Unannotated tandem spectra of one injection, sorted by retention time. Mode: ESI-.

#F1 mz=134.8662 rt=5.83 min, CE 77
strong (>30%): 134.8656
weak (<5%): 85.0791

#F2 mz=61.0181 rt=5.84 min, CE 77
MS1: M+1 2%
strong (>30%): 61.0181

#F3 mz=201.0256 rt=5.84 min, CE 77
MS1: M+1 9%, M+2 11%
strong (>30%): 59.0139
medium (5-30%): 157.0363
weak (<5%): 201.0257

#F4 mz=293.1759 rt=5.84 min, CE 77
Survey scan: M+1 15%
strong (>30%): 236.1056 221.1548 220.1472
medium (5-30%): 192.1161 71.0140
weak (<5%): 261.2400 249.1874 193.1606

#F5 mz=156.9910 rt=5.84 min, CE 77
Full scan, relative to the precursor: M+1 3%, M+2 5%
strong (>30%): 59.0140
medium (5-30%): 152.3792 77.6348 44.0253 42.7641 42.1619

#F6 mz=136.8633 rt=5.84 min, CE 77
strong (>30%): 136.8630
medium (5-30%): 46.0016

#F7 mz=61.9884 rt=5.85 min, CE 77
strong (>30%): 61.9885
medium (5-30%): 45.9935

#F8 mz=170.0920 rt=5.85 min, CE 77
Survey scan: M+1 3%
strong (>30%): 170.0921 153.0656 72.0092
medium (5-30%): 109.0758

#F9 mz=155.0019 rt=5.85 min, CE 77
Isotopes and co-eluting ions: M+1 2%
strong (>30%): 130.1196 57.9727 45.1334 42.2862

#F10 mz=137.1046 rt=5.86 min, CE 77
strong (>30%): 137.1047
weak (<5%): 137.1481 137.1327 137.0773 137.0691 136.8629

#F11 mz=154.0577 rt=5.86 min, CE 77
strong (>30%): 47.9995
weak (<5%): 154.0584

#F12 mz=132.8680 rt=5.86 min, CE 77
strong (>30%): 132.8681
weak (<5%): 67.7669

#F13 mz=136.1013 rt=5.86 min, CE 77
strong (>30%): 136.1010
medium (5-30%): 97.0459 54.0797 47.9621

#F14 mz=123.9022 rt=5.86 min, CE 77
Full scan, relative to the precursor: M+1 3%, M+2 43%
strong (>30%): 123.9023
medium (5-30%): 114.7003 90.7353 85.4336 60.9888 58.3718 46.0707

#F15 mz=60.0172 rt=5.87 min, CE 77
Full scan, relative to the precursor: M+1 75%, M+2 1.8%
strong (>30%): 60.0173

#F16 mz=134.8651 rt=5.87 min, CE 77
strong (>30%): 134.8656
weak (<5%): 130.4518 65.9809 64.4698 59.5318 41.2711 40.5857

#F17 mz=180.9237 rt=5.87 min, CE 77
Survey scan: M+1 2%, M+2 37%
strong (>30%): 83.0251
medium (5-30%): 180.9243 126.3828 114.7143 112.9237 89.1639 88.6043 62.5737 48.6032 43.6886

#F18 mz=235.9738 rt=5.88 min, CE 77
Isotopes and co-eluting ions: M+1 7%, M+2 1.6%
strong (>30%): 59.0139
medium (5-30%): 192.1154 183.0275 84.9059

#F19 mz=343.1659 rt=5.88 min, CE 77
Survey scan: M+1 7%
strong (>30%): 158.0486 137.1051 107.9147 81.0294

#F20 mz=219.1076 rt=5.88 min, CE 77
strong (>30%): 137.1047 59.0142
medium (5-30%): 201.0860 73.2677

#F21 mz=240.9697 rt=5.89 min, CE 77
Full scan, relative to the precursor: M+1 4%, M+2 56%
strong (>30%): 59.0140
medium (5-30%): 229.8597 208.9940

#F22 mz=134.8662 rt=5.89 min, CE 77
strong (>30%): 134.8656
weak (<5%): 133.3617 128.0148 99.1378 75.2408 65.2360 51.8269

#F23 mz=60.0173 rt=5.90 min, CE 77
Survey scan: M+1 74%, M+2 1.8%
strong (>30%): 54.9920 43.5332

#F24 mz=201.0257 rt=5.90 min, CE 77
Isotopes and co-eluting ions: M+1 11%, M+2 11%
strong (>30%): 59.0139
medium (5-30%): 157.0358
weak (<5%): 201.0265

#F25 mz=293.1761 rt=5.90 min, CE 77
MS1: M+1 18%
strong (>30%): 236.1056 221.1551 220.1470
medium (5-30%): 218.0953 193.1600 192.1168 136.0895
weak (<5%): 243.8891 71.0139

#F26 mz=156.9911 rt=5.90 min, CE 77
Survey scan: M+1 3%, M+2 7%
strong (>30%): 59.0139
medium (5-30%): 147.2737 93.8925 65.4019 59.7698 56.0999

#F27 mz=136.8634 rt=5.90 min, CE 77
strong (>30%): 136.8633
medium (5-30%): 90.0959 76.9699 46.0016

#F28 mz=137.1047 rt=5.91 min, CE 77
strong (>30%): 137.1048
medium (5-30%): 136.8631
weak (<5%): 137.1484 137.1329 137.0825 137.0778

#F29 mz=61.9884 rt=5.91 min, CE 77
strong (>30%): 61.9885
medium (5-30%): 45.9935

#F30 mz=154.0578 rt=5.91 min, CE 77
strong (>30%): 47.9995
weak (<5%): 154.0583 105.0510

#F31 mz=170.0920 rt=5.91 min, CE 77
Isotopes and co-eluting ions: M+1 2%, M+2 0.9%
strong (>30%): 170.0923 153.0655 72.0093
medium (5-30%): 109.0755

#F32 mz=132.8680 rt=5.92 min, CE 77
strong (>30%): 132.8681
weak (<5%): 57.1914 57.0348 51.3290 49.1827 45.5985

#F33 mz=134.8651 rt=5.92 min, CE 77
strong (>30%): 134.8657
weak (<5%): 85.4272 61.4484

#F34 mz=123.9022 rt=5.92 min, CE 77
strong (>30%): 123.9023
medium (5-30%): 94.8584 90.6039 85.1103 43.6982 43.1849

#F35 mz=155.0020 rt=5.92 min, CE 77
strong (>30%): 137.8217 112.3303 94.2985 80.7432

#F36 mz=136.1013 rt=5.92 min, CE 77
strong (>30%): 136.1007
medium (5-30%): 41.7076

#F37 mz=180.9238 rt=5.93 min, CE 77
strong (>30%): 109.4845 100.2444 83.0254
medium (5-30%): 71.7489 55.8905 48.2955

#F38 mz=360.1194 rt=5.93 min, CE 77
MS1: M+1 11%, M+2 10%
strong (>30%): 325.2836 238.2566 172.1813 172.1595

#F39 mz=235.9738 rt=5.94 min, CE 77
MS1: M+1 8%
strong (>30%): 59.0139
medium (5-30%): 192.1156 162.1773

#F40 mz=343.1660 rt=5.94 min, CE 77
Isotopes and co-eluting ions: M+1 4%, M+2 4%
strong (>30%): 244.6530 173.3174 91.1714 73.0051 66.4750

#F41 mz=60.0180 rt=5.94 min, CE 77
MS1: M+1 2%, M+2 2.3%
strong (>30%): 60.0173

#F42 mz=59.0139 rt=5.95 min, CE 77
strong (>30%): 59.0140
medium (5-30%): 51.2577 51.1877

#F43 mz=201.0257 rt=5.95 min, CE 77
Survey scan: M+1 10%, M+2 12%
strong (>30%): 59.0139
medium (5-30%): 201.0264 157.0358

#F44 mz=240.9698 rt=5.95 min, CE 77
strong (>30%): 59.0139
medium (5-30%): 158.6243 151.5921 76.7601 61.0442

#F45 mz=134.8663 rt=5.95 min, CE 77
strong (>30%): 134.8656
weak (<5%): 81.9889 58.9629 57.8884

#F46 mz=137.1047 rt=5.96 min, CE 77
strong (>30%): 137.1047
weak (<5%): 90.0961

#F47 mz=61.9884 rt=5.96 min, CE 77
strong (>30%): 61.9884
medium (5-30%): 45.9935

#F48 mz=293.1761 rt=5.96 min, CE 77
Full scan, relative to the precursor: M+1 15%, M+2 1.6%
strong (>30%): 236.1055 221.1546 220.1469
medium (5-30%): 236.1340 193.1597 192.1159
weak (<5%): 276.9027 239.8396 71.0142 69.9097

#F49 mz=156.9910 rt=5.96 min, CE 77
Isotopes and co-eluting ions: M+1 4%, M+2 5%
strong (>30%): 59.0139
medium (5-30%): 127.9323 64.9597 47.9490

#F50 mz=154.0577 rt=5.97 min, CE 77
strong (>30%): 47.9995
medium (5-30%): 154.0579

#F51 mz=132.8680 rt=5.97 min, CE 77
strong (>30%): 132.8680
medium (5-30%): 57.0346
weak (<5%): 107.9200

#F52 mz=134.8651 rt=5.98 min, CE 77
strong (>30%): 134.8656
weak (<5%): 118.0150 114.2261 102.5750 74.2707 74.1424

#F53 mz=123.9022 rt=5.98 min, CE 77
strong (>30%): 123.9023
medium (5-30%): 56.6148 54.6256
weak (<5%): 72.1972 47.8573

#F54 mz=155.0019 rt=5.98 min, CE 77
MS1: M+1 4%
strong (>30%): 113.2868 54.7698 48.9988 46.1590 43.9511

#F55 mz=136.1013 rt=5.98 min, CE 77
strong (>30%): 136.1005
medium (5-30%): 99.4360 76.9765 62.5777 40.3361

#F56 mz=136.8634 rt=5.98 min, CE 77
strong (>30%): 136.8629
medium (5-30%): 88.0806 75.8808

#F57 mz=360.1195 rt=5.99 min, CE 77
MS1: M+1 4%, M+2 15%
strong (>30%): 242.2306 191.0076 136.0065 56.9027

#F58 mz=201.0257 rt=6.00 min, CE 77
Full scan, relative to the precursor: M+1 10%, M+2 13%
strong (>30%): 59.0139
medium (5-30%): 157.0359
weak (<5%): 201.0262

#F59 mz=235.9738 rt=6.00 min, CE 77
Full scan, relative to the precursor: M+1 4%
strong (>30%): 59.0139
medium (5-30%): 192.1150 177.0919 154.0571

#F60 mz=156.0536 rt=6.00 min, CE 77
strong (>30%): 49.9953
medium (5-30%): 57.9759 54.9688 44.9809

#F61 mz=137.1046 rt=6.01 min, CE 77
strong (>30%): 137.1047
weak (<5%): 94.9803 93.0350

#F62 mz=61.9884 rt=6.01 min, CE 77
strong (>30%): 61.9885
medium (5-30%): 45.9935

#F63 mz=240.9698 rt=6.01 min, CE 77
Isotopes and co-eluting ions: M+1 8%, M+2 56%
strong (>30%): 59.0139
medium (5-30%): 77.9605 67.0791

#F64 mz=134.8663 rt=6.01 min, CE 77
strong (>30%): 134.8656
weak (<5%): 91.4961 79.5562 73.4180 62.7697 40.8206

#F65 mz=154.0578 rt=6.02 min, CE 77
strong (>30%): 47.9995
weak (<5%): 154.0583 105.0512

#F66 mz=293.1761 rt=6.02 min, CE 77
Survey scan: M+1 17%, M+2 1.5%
strong (>30%): 236.1059 221.1549 220.1472
medium (5-30%): 193.1606 192.1160 71.0140
weak (<5%): 249.1895 218.0946 136.0908 77.9576

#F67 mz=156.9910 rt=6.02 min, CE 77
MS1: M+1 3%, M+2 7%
strong (>30%): 59.0139
medium (5-30%): 142.9310 133.6444 40.8256

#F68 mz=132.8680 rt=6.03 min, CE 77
strong (>30%): 132.8681
medium (5-30%): 57.0347
weak (<5%): 95.1048 59.0238 43.0321

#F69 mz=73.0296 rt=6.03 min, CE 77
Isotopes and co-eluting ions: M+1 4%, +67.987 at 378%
strong (>30%): 73.0296
medium (5-30%): 72.9933

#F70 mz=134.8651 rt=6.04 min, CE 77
strong (>30%): 134.8656
weak (<5%): 52.2665

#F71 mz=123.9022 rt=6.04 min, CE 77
strong (>30%): 123.9023
medium (5-30%): 119.9619 54.9444 48.0620

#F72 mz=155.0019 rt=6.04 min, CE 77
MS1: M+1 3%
strong (>30%): 143.8314 142.0373 50.0033 48.9990

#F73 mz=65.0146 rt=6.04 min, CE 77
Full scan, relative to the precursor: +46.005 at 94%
strong (>30%): 65.0146

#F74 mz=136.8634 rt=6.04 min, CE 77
strong (>30%): 136.8631
medium (5-30%): 130.0113 93.0347
weak (<5%): 116.8933 41.0180

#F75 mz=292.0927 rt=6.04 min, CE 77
strong (>30%): 272.2716 124.5709 113.3977 94.5718 87.8789 83.8736 68.2346 67.1728

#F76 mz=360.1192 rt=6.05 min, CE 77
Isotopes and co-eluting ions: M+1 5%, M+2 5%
strong (>30%): 335.7007 313.8200 242.8123 209.1600 174.8534 149.8161 123.8695

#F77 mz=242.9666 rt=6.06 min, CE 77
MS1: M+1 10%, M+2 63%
strong (>30%): 59.0138
medium (5-30%): 213.7896 142.5294 130.3161 71.2734

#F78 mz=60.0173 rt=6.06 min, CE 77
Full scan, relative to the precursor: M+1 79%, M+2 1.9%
strong (>30%): 60.0173

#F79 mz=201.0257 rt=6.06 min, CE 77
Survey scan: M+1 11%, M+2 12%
strong (>30%): 59.0139
medium (5-30%): 201.0260 157.0353

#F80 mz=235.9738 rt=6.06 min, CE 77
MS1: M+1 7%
strong (>30%): 59.0139
medium (5-30%): 192.1186 177.0928 154.0583 144.9437 75.0344

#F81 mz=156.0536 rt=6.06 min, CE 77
strong (>30%): 49.9953
medium (5-30%): 127.8871 116.9860 77.0137 57.9759 44.9438

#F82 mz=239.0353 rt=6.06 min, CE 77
strong (>30%): 61.9884
medium (5-30%): 210.5066 140.3295 84.1360 67.8486

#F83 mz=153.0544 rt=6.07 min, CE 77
strong (>30%): 47.9995
medium (5-30%): 41.1472

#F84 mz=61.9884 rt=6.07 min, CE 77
strong (>30%): 61.9885
medium (5-30%): 45.9935

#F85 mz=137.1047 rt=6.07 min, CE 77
strong (>30%): 137.1048
weak (<5%): 93.0349

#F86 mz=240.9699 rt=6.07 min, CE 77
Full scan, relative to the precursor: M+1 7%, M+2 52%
strong (>30%): 59.0140
medium (5-30%): 96.9782 83.9858

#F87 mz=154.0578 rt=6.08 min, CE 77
strong (>30%): 47.9995
weak (<5%): 154.0578 105.0511

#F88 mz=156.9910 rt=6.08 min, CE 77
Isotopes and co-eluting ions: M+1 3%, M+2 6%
strong (>30%): 59.0139
medium (5-30%): 64.4263 49.4126 41.4091
weak (<5%): 46.3342

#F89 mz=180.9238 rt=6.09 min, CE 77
strong (>30%): 87.9729 83.0253
medium (5-30%): 64.0754

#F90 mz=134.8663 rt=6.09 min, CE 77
strong (>30%): 134.8655
weak (<5%): 126.9728 92.9377 63.0064 41.9968

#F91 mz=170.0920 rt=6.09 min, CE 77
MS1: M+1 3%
strong (>30%): 170.0926 153.0653 72.0093
medium (5-30%): 109.0754 97.0756

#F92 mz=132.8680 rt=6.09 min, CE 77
strong (>30%): 132.8680
medium (5-30%): 57.0346
weak (<5%): 84.2078 83.6563 75.4764

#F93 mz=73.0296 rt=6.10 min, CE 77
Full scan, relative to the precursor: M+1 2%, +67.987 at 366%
strong (>30%): 73.0296
medium (5-30%): 45.4984

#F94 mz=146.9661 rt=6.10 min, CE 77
strong (>30%): 61.9884
weak (<5%): 45.9935

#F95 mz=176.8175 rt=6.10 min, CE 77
strong (>30%): 176.8173 78.9191
medium (5-30%): 133.2303 59.6142 48.6997

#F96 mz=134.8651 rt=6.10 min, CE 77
strong (>30%): 134.8656
weak (<5%): 129.5202 85.1065 80.2809 46.4420 41.8693

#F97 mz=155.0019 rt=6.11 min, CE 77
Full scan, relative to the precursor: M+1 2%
strong (>30%): 54.0888 53.8361 44.8138

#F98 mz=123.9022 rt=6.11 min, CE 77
strong (>30%): 123.9023
medium (5-30%): 120.1112 103.9730 102.0218 98.9301 98.0960 97.9188 75.9467 69.0015

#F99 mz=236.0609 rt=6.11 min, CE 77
strong (>30%): 59.0139
medium (5-30%): 195.4742 154.0580 98.5702 90.4767 89.3174

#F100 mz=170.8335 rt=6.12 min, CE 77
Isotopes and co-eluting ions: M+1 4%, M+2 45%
strong (>30%): 170.8335
medium (5-30%): 157.0872 88.6222 62.2088 47.5225

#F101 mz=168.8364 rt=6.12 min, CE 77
strong (>30%): 168.8369
medium (5-30%): 144.2325 119.3916 86.8300 75.5717 71.8459

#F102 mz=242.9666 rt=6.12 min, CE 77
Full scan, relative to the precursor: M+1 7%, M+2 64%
strong (>30%): 59.0139
medium (5-30%): 115.1589 111.3975 107.3829 63.6440 63.3465 59.4513 58.8224 57.8076 50.7049

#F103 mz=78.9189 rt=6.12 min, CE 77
strong (>30%): 78.9190
weak (<5%): 63.1481 48.3137

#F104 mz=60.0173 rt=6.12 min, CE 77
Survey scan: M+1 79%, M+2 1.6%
strong (>30%): 60.0173

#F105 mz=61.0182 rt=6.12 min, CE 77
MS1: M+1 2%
strong (>30%): 61.0182

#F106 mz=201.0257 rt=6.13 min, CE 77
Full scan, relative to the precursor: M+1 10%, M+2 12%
strong (>30%): 59.0139
medium (5-30%): 157.0367
weak (<5%): 201.0266

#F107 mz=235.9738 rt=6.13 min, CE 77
strong (>30%): 59.0139
medium (5-30%): 154.0580 105.0810 85.7995 70.4031 64.1963

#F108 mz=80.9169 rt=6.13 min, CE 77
strong (>30%): 80.9170
weak (<5%): 62.2180

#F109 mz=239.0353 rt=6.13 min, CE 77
strong (>30%): 61.9885
medium (5-30%): 89.5021 71.8062 59.0786
weak (<5%): 142.2201 130.3697 119.9102 98.3378 60.7291

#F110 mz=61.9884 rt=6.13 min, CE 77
strong (>30%): 61.9885
medium (5-30%): 45.9935

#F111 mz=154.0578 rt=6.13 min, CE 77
strong (>30%): 47.9995
weak (<5%): 154.0582 105.0510

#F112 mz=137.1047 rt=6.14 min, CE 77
strong (>30%): 137.1048
weak (<5%): 93.0349 53.0358

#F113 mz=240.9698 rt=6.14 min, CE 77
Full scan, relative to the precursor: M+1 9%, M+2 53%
strong (>30%): 59.0139
medium (5-30%): 115.6184 63.7440 52.4250

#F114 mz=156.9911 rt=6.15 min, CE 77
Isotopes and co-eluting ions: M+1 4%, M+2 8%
strong (>30%): 59.0140
medium (5-30%): 108.9367 45.0234

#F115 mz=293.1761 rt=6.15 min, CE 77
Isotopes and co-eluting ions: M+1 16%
strong (>30%): 236.1057 221.1551 220.1474
medium (5-30%): 193.1620 192.1143 149.0979 137.1112 71.0141
weak (<5%): 79.0571

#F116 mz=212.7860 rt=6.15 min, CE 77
strong (>30%): 78.9190
medium (5-30%): 212.7863
weak (<5%): 147.4346 112.2957 49.0655

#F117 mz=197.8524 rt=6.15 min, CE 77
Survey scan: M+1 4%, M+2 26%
strong (>30%): 61.9885
weak (<5%): 189.7135 125.2697 96.1410 67.8726 59.2465

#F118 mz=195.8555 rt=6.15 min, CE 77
strong (>30%): 61.9885
medium (5-30%): 76.9081
weak (<5%): 55.9296 45.9936

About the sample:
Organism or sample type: Escherichia coli
Mass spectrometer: Thermo Orbitrap Exploris 240
Treatment: untreated growth control
Strain: clinical isolate
Material: bacterial cell pellet
Time: 2 h
Sample: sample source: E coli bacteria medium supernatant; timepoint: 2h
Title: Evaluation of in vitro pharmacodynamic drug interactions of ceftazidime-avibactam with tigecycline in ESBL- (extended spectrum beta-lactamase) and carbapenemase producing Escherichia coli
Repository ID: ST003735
